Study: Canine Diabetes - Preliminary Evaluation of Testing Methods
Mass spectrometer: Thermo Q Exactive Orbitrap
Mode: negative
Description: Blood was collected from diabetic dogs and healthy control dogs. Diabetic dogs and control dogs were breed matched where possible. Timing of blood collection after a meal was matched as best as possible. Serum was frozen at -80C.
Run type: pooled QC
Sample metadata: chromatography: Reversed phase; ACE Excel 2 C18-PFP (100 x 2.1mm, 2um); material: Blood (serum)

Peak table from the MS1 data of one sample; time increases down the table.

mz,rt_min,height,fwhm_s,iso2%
134.047,0.05,2.3e5,1,-
122.047,0.05,2.1e5,1,-
108.020,0.05,2.0e5,1,-
119.025,0.05,1.7e5,1,-
128.010,0.05,1.4e5,1,-
90.009,0.05,1.2e5,1,-
78.918,0.05,1.1e5,1,-
162.982,0.06,2.2e5,1,-
118.993,0.06,8.4e4,1,-
216.853,0.06,2.1e5,1,-
157.052,0.06,2.1e5,1,-
828.575,0.06,1.9e5,1,-
150.067,0.06,1.4e5,1,-
186.079,0.06,1.1e5,1,-
172.063,0.06,1.1e5,1,-
189.870,0.06,1.1e5,1,-
177.078,0.06,9.5e4,1,-
198.078,0.06,7.4e4,1,-
277.011,0.06,7.3e4,2,-
99.925,0.06,6.8e4,1,-
111.934,0.06,5.9e4,2,-
155.871,0.06,3.5e4,1,-
167.871,0.06,2.1e5,1,-
248.887,0.06,2.0e5,1,-
123.057,0.06,2.0e5,1,-
136.895,0.06,1.9e5,1,-
82.041,0.06,1.8e5,1,-
175.062,0.06,1.8e5,1,-
140.047,0.06,1.7e5,1,-
152.046,0.06,1.7e5,2,-
160.063,0.06,1.6e5,1,-
174.865,0.06,1.6e5,1,-
104.954,0.06,1.6e5,6,-
149.047,0.06,1.6e5,1,-
230.882,0.06,1.5e5,1,-
178.904,0.06,1.4e5,1,-
194.924,0.06,1.3e5,1,-
179.057,0.06,1.3e5,1,-
161.047,0.06,1.3e5,1,-
169.868,0.06,1.2e5,1,-
92.920,0.06,1.1e5,1,-
259.816,0.06,1.1e5,2,-
202.073,0.06,1.0e5,1,-
107.025,0.06,1.0e5,1,-
126.031,0.06,9.9e4,1,-
179.896,0.06,9.9e4,1,-
162.067,0.06,9.8e4,1,-
168.876,0.06,9.4e4,1,-
187.063,0.06,9.1e4,1,-
184.896,0.06,9.1e4,1,-
172.028,0.06,9.1e4,1,-
138.891,0.06,8.4e4,1,-
197.902,0.06,7.3e4,1,-
121.041,0.06,7.1e4,2,-
151.062,0.06,6.4e4,1,-
220.854,0.06,6.1e4,1,-
182.057,0.06,6.0e4,1,-
191.883,0.06,5.7e4,1,-
91.030,0.06,5.6e4,1,-
134.072,0.06,5.3e4,1,-
179.903,0.06,5.2e4,1,-
82.029,0.06,3.8e4,1,-
154.974,0.07,2.3e5,1,-
184.929,0.07,2.0e5,2,-
143.924,0.07,1.9e5,1,-
136.863,0.07,1.8e5,1,-
133.910,0.07,1.7e5,1,-
298.835,0.07,1.7e5,1,-
203.937,0.07,1.7e5,1,-
125.036,0.07,1.6e5,1,-
145.942,0.07,1.5e5,1,-
148.919,0.07,1.5e5,1,-
121.029,0.07,1.3e5,2,-
140.986,0.07,1.2e5,2,-
185.934,0.07,1.2e5,1,-
326.830,0.07,1.1e5,1,-
186.932,0.07,1.1e5,1,-
196.894,0.07,1.1e5,1,-
99.949,0.07,9.5e4,1,-
111.020,0.07,9.3e4,4,-
207.931,0.07,9.3e4,1,-
237.911,0.07,7.6e4,1,-
377.005,0.07,7.2e4,2,-
255.916,0.07,7.1e4,1,-
141.944,0.07,6.4e4,1,-
230.956,0.07,6.3e4,1,-
179.936,0.07,5.9e4,1,-
194.906,0.07,4.9e4,1,-
388.874,0.07,4.7e4,1,-
145.931,0.07,3.2e4,2,-
141.031,0.07,1.9e5,1,-
198.936,0.07,1.8e5,33,-
140.939,0.07,9.9e4,2,-
123.020,0.07,9.2e4,7,-
164.957,0.07,8.1e4,9,-
153.031,0.07,5.2e4,1,-
103.003,0.08,2.1e5,12,-
112.004,0.08,1.0e5,13,-
157.025,0.08,6.5e4,2,-
231.919,0.08,5.8e4,1,-
97.040,0.08,4.8e4,5,-
155.991,0.08,4.7e4,4,-
158.009,0.08,4.0e4,7,-
155.010,0.08,3.2e4,5,-
91.998,0.08,3.0e4,1,-
185.913,0.08,2.3e5,2,-
160.918,0.08,1.2e5,5,-
229.916,0.08,8.8e4,2,-
344.880,0.08,7.6e4,5,-
171.910,0.08,7.3e4,3,-
256.900,0.08,4.7e4,16,-
199.981,0.08,4.6e4,3,-
72.009,0.08,3.8e4,5,-
324.899,0.08,3.0e4,2,-
91.998,0.08,4.0e4,2,-
113.981,0.09,3.5e4,3,-
316.947,0.09,2.9e4,7,-
86.024,0.09,3.9e4,7,-
99.020,0.10,9.4e4,9,-
115.999,0.10,5.8e4,25,-
149.009,0.10,3.9e4,11,-
126.905,0.10,3.2e4,6,-
124.004,0.10,4.7e4,10,-
248.960,0.11,5.4e4,15,-
146.010,0.11,5.0e4,28,-
252.907,0.11,3.0e4,22,-
115.991,0.11,3.9e4,9,-
146.946,0.12,1.4e5,28,-
136.932,0.12,5.4e4,19,-
93.028,0.12,2.9e4,8,-
231.955,0.12,4.1e4,16,-
201.015,0.12,3.0e4,12,-
186.002,0.13,3.0e4,11,-
105.019,0.13,2.9e4,5,-
92.007,0.13,1.5e5,5,-
96.009,0.13,5.0e4,29,-
101.975,0.13,3.7e4,18,-
182.988,0.13,3.3e4,11,-
132.030,0.14,2.3e5,14,-
88.899,0.14,3.0e4,3,-
89.075,0.14,3.9e4,2,-
138.031,0.15,9.6e4,10,-
116.025,0.16,3.5e4,29,-
189.999,0.17,4.0e4,28,-
88.965,0.17,1.5e5,7,-
211.981,0.17,3.3e4,11,-
155.944,0.17,3.2e4,14,-
103.015,0.18,1.8e5,33,-
148.944,0.18,5.3e4,28,-
75.008,0.18,1.1e5,34,-
97.004,0.18,5.5e4,19,-
153.947,0.18,4.8e4,18,-
86.007,0.19,3.0e4,34,-
74.024,0.19,2.9e4,14,-
92.007,0.20,1.7e5,7,-
89.077,0.20,2.9e4,3,-
127.999,0.21,3.4e4,16,-
100.988,0.22,6.7e4,11,-
112.999,0.22,2.3e5,109,-
115.015,0.22,4.5e4,34,-
132.970,0.23,3.0e4,10,-
89.075,0.23,4.3e4,3,-
88.899,0.24,4.4e4,2,-
101.024,0.25,6.4e4,33,-
115.040,0.25,3.2e4,29,-
98.024,0.27,8.9e4,35,-
92.007,0.28,1.5e5,1,-
100.988,0.30,7.9e4,3,-
92.007,0.30,1.7e5,2,-
92.974,0.30,6.5e4,23,-
88.900,0.30,4.0e4,2,-
128.980,0.31,5.6e4,30,-
92.025,0.31,1.9e5,1,-
92.007,0.32,1.6e5,4,-
92.025,0.33,1.7e5,3,-
88.899,0.33,3.8e4,3,-
99.008,0.38,4.3e4,31,-
208.947,0.39,3.5e4,25,-
88.899,0.39,5.9e4,3,-
202.969,0.39,4.0e4,22,-
100.988,0.40,9.3e4,7,-
89.075,0.40,6.9e4,3,-
88.965,0.40,1.8e5,11,-
89.077,0.40,4.7e4,2,-
88.901,0.40,4.3e4,3,-
268.952,0.41,3.4e4,27,-
424.920,0.42,3.2e4,14,-
117.986,0.42,1.2e5,32,-
92.025,0.43,1.2e5,3,-
134.994,0.43,1.2e5,30,-
238.891,0.44,2.9e4,12,-
178.983,0.45,2.0e5,26,-
92.007,0.45,1.8e5,9,-
178.958,0.46,6.1e4,26,-
89.010,0.47,1.8e5,25,-
84.990,0.47,1.7e5,27,-
186.965,0.47,1.2e5,30,-
133.014,0.47,1.1e5,30,-
92.025,0.48,1.0e5,5,-
196.920,0.48,6.3e4,33,-
172.970,0.48,3.5e4,28,-
312.942,0.49,1.6e5,28,-
176.936,0.49,4.6e4,33,-
224.963,0.50,4.1e4,29,-
89.075,0.51,3.9e4,1,-
298.916,0.53,2.1e5,24,-
222.936,0.53,8.3e4,33,-
100.988,0.54,7.7e4,11,-
92.025,0.54,8.8e4,6,-
127.870,0.55,6.6e4,2,-
248.947,0.55,3.5e4,3,-
194.990,0.55,8.3e4,3,-
192.957,0.55,5.2e4,2,-
179.842,0.55,3.9e4,2,-
278.903,0.55,3.7e4,5,-
212.938,0.55,3.5e4,2,-
290.916,0.55,3.3e4,2,-
187.978,0.55,3.2e4,2,-
134.988,0.55,1.1e5,2,-
209.834,0.55,9.9e4,2,-
236.941,0.55,7.1e4,2,-
225.001,0.55,5.4e4,3,-
193.815,0.55,4.7e4,2,-
272.944,0.55,4.3e4,2,-
184.944,0.55,4.2e4,2,-
518.867,0.55,4.1e4,2,-
332.923,0.55,3.5e4,1,-
278.980,0.55,3.5e4,7,-
238.957,0.56,2.1e5,2,-
270.929,0.56,1.7e5,2,-
196.944,0.56,1.5e5,2,-
266.953,0.56,1.4e5,2,-
166.933,0.56,1.4e5,2,-
210.962,0.56,1.4e5,2,-
308.925,0.56,1.2e5,2,-
190.941,0.56,1.2e5,2,-
201.802,0.56,1.0e5,2,-
294.947,0.56,8.7e4,2,-
222.985,0.56,8.5e4,2,-
496.885,0.56,7.6e4,2,-
194.928,0.56,6.2e4,2,-
246.965,0.56,6.2e4,2,-
122.988,0.56,6.0e4,2,-
334.940,0.56,5.7e4,2,-
161.850,0.56,4.9e4,2,-
213.957,0.56,4.7e4,2,-
292.931,0.56,4.2e4,2,-
338.916,0.56,3.8e4,2,-
177.845,0.56,3.7e4,2,-
196.985,0.56,3.7e4,2,-
166.833,0.56,3.7e4,2,-
210.923,0.56,3.6e4,2,-
312.895,0.56,3.3e4,2,-
232.952,0.56,3.1e4,2,-
406.889,0.56,2.9e4,1,-
92.007,0.56,1.8e5,4,-
164.962,0.56,1.4e5,2,-
254.940,0.56,1.3e5,4,-
232.974,0.56,1.2e5,5,-
264.936,0.56,1.2e5,2,-
226.945,0.56,1.1e5,2,-
125.873,0.56,1.0e5,2,-
218.969,0.56,9.7e4,2,-
140.954,0.56,7.8e4,2,-
252.996,0.56,7.6e4,2,-
158.847,0.56,6.3e4,3,-
130.956,0.56,6.1e4,2,-
216.954,0.56,4.8e4,2,-
163.847,0.56,4.8e4,2,-
426.895,0.56,4.2e4,2,-
182.954,0.56,2.9e4,2,-
89.075,0.56,4.1e4,3,-
106.993,0.56,4.0e4,2,-
420.879,0.57,8.6e4,3,-
204.979,0.57,8.1e4,28,-
376.888,0.57,1.0e5,4,-
332.900,0.57,9.4e4,3,-
118.987,0.57,4.2e4,26,-
210.950,0.57,4.2e4,3,-
229.961,0.57,3.0e4,3,-
280.941,0.58,1.8e5,3,-
252.946,0.58,6.9e4,3,-
378.884,0.58,4.8e4,1,-
278.925,0.58,4.1e4,2,-
308.933,0.58,5.1e4,3,-
182.896,0.58,3.9e4,4,-
330.924,0.58,3.9e4,3,-
88.899,0.58,3.7e4,2,-
430.841,0.58,3.5e4,2,-
474.832,0.58,3.0e4,2,-
230.955,0.58,1.0e5,4,-
432.859,0.58,5.9e4,3,-
215.868,0.58,4.3e4,4,-
184.857,0.58,3.0e4,2,-
200.953,0.59,1.4e5,3,-
136.872,0.59,1.0e5,3,-
315.889,0.59,5.8e4,3,-
350.890,0.59,5.7e4,2,-
264.866,0.59,4.3e4,3,-
118.966,0.59,3.6e4,4,-
358.878,0.59,3.5e4,2,-
392.828,0.59,3.3e4,2,-
130.966,0.59,3.3e4,3,-
354.869,0.59,3.2e4,1,-
530.799,0.59,2.9e4,1,-
302.898,0.59,2.2e5,2,-
360.878,0.59,2.2e5,3,-
288.936,0.59,1.7e5,2,22
222.947,0.59,1.6e5,3,-
269.899,0.59,1.4e5,3,-
178.949,0.59,1.3e5,3,-
180.862,0.59,1.2e5,2,-
434.870,0.59,1.2e5,2,-
178.865,0.59,1.1e5,3,-
154.933,0.59,1.0e5,3,-
340.886,0.59,1.0e5,3,-
346.888,0.59,9.4e4,3,-
400.838,0.59,8.9e4,2,-
196.907,0.59,8.8e4,3,-
284.917,0.59,8.0e4,4,-
182.859,0.59,7.7e4,2,-
148.949,0.59,7.5e4,3,-
403.868,0.59,7.2e4,3,-
372.901,0.59,7.1e4,3,-
222.899,0.59,7.1e4,2,-
198.923,0.59,6.4e4,3,-
450.843,0.59,6.1e4,3,-
270.883,0.59,5.9e4,3,-
294.885,0.59,5.4e4,2,-
390.879,0.59,5.3e4,3,-
246.958,0.59,5.2e4,2,-
268.898,0.59,5.0e4,2,-
386.879,0.59,4.7e4,2,-
516.846,0.59,4.7e4,3,-
622.806,0.59,4.7e4,2,-
286.934,0.59,4.6e4,4,-
138.870,0.59,4.6e4,2,-
352.931,0.59,4.6e4,3,-
228.941,0.59,4.4e4,3,-
200.920,0.59,4.1e4,3,-
370.886,0.59,4.0e4,3,-
500.800,0.59,3.9e4,2,-
244.892,0.59,3.6e4,3,-
310.918,0.59,3.4e4,3,-
320.886,0.59,1.6e5,3,-
244.903,0.59,1.6e5,3,-
270.898,0.59,1.6e5,3,-
262.870,0.59,1.4e5,3,-
130.984,0.59,1.1e5,3,16
240.897,0.59,1.1e5,3,-
208.917,0.59,9.9e4,3,-
524.863,0.59,8.3e4,3,-
286.920,0.59,7.9e4,2,-
318.870,0.59,7.7e4,3,-
532.813,0.59,7.1e4,2,-
226.966,0.59,6.1e4,3,-
242.893,0.59,5.1e4,3,-
144.944,0.59,5.1e4,3,-
418.830,0.59,5.0e4,2,-
138.860,0.59,4.9e4,3,-
444.830,0.59,4.6e4,2,-
470.844,0.59,4.5e4,2,-
252.907,0.59,4.4e4,3,-
226.927,0.59,4.2e4,3,-
244.929,0.59,4.0e4,3,-
314.872,0.59,4.0e4,3,-
313.889,0.59,4.0e4,2,-
338.870,0.59,3.8e4,1,-
314.889,0.59,3.6e4,3,-
388.874,0.59,3.5e4,3,-
384.877,0.59,3.5e4,3,-
186.917,0.59,3.3e4,4,-
124.984,0.59,3.3e4,3,-
154.914,0.59,2.9e4,3,-
280.921,0.59,2.9e4,2,-
334.919,0.60,1.2e5,4,-
282.936,0.60,5.8e4,2,-
198.904,0.60,5.2e4,3,-
223.798,0.60,3.7e4,2,-
202.968,0.60,3.3e4,3,-
488.821,0.60,3.2e4,2,-
191.931,0.60,3.1e4,3,-
418.903,0.60,1.6e5,4,-
136.932,0.60,5.7e4,3,-
210.914,0.60,3.0e4,3,-
240.928,0.61,1.9e5,4,-
374.912,0.61,4.3e4,5,-
231.895,0.61,3.9e4,3,-
207.931,0.61,3.3e4,3,-
330.892,0.61,3.0e4,2,-
359.878,0.61,2.9e4,3,-
88.966,0.61,1.6e5,4,-
90.980,0.61,3.0e4,7,-
92.007,0.62,1.9e5,6,-
291.051,0.62,4.0e4,1,-
164.836,0.62,1.5e5,1,-
170.871,0.62,1.5e5,2,-
172.868,0.62,8.9e4,4,-
402.928,0.62,8.3e4,1,-
126.881,0.62,7.5e4,4,-
